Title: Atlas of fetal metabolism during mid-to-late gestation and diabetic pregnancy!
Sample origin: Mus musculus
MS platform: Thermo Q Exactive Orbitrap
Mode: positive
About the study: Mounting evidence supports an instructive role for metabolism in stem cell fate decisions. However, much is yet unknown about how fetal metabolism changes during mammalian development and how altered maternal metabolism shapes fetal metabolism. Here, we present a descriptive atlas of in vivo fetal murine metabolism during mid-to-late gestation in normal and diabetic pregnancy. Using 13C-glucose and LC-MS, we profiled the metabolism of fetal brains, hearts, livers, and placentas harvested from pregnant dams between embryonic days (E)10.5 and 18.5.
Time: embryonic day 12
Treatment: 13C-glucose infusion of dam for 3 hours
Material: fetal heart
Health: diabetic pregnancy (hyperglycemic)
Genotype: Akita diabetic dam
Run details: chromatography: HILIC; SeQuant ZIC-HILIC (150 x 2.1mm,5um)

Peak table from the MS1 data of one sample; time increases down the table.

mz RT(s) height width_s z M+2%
439.8461 893 1.5e4 24 - -
444.8008 893 7.8e3 21 - -
271.2258 893 6.3e3 290 - -
206.1386 893 4.4e3 20 - -
212.0778 896 1.6e4 41 - -
496.8366 896 5.8e3 17 - -
376.0163 896 4.4e3 44 - -
274.2728 896 4.3e3 34 - -
104.0824 896 4.1e3 65 - -
212.1354 900 2.1e4 55 - -
275.0900 900 1.7e4 286 - -
212.0501 900 1.4e4 86 - -
163.0324 900 1.4e4 310 - -
242.9986 900 7.0e3 232 - -
158.9215 900 6.6e3 253 - -
135.0802 900 4.8e3 51 - -
212.0624 903 4.4e4 48 - -
212.1245 903 2.3e4 17 - -
274.0560 903 1.9e4 276 - -
222.9204 903 6.0e3 222 - -
227.1997 903 5.7e3 61 - -
198.0164 903 4.9e3 69 - -
100.0395 903 4.7e3 58 - -
110.0714 903 4.4e3 48 - -
215.1568 903 4.0e3 27 - -
138.0659 903 4.0e3 65 - -
220.9245 907 1.1e4 290 - -
261.1585 907 5.2e3 24 - -
155.9898 907 3.6e3 17 - -
122.0062 910 2.8e4 307 - -
188.0914 910 6.7e3 293 - -
142.9382 910 5.8e3 253 - -
213.1229 913 5.2e3 55 - -
212.1755 917 3.7e4 21 - -
180.9036 917 5.9e3 253 - -
432.8857 917 5.4e3 28 - -
153.0503 917 4.7e3 181 - -
118.1203 917 4.5e3 45 - -
212.0112 920 2.9e4 34 - -
291.0675 920 2.3e4 283 - -
147.1012 920 3.9e3 59 - -
314.1782 924 4.7e3 75 - -
257.0613 924 4.6e3 31 - -
128.0817 924 4.1e3 38 - -
116.1070 924 4.1e3 45 - -
354.0345 927 1.3e4 290 - -
214.1796 927 4.8e3 38 - -
206.1386 927 4.1e3 35 - -
120.1018 931 1.8e4 181 - -
252.0481 931 5.9e3 174 - -
287.2207 931 4.6e3 27 - -
145.1080 934 2.0e4 35 - -
218.9836 934 1.4e4 283 - -
78.9561 934 5.3e3 144 - -
226.9036 934 4.2e3 52 - -
201.9724 937 7.0e3 222 - -
222.1118 937 4.4e3 24 - -
223.9536 941 8.9e3 280 - -
135.0801 941 4.9e3 45 - -
104.0820 944 1.2e4 68 - -
197.0084 944 9.8e3 263 - -
118.0995 944 8.0e3 208 - -
101.0599 944 5.4e3 188 - -
279.0924 944 5.0e3 38 - -
395.9968 944 4.9e3 34 - -
186.9521 944 4.2e3 35 - -
377.9246 944 3.9e3 55 - -
445.0537 948 5.7e3 68 - -
160.1076 948 5.7e3 106 - -
290.0335 951 2.3e4 280 - -
212.0526 951 2.2e4 41 - -
212.1384 951 1.7e4 14 - -
130.0973 951 1.0e4 59 - -
423.1815 951 4.2e3 58 - -
239.9633 955 7.4e3 250 - -
257.9665 955 5.8e3 157 - -
335.1564 955 4.9e3 24 - -
315.1482 955 4.6e3 21 - -
187.9445 955 4.6e3 17 - -
123.0070 955 4.1e3 51 - -
388.1950 955 4.0e3 31 - -
199.9895 958 5.6e3 140 - -
137.9835 962 4.8e4 310 - -
97.9915 962 3.5e4 543 - -
260.9112 962 5.0e3 31 - -
141.0505 965 2.4e4 330 - -
202.0680 965 1.2e4 229 - -
454.8678 965 4.1e3 17 - -
212.0720 968 1.2e4 24 - -
239.9315 968 1.0e4 290 - -
116.0019 968 4.0e3 38 - -
354.2835 968 3.9e3 37 - -
212.0133 972 3.1e4 38 - -
126.0524 975 1.1e4 212 - -
373.9437 975 5.4e3 103 - -
226.1792 975 5.2e3 82 - -
212.9852 975 4.4e3 24 - -
230.1743 975 3.9e3 20 - -
150.0757 979 8.4e3 536 - -
162.0701 979 8.3e3 225 - -
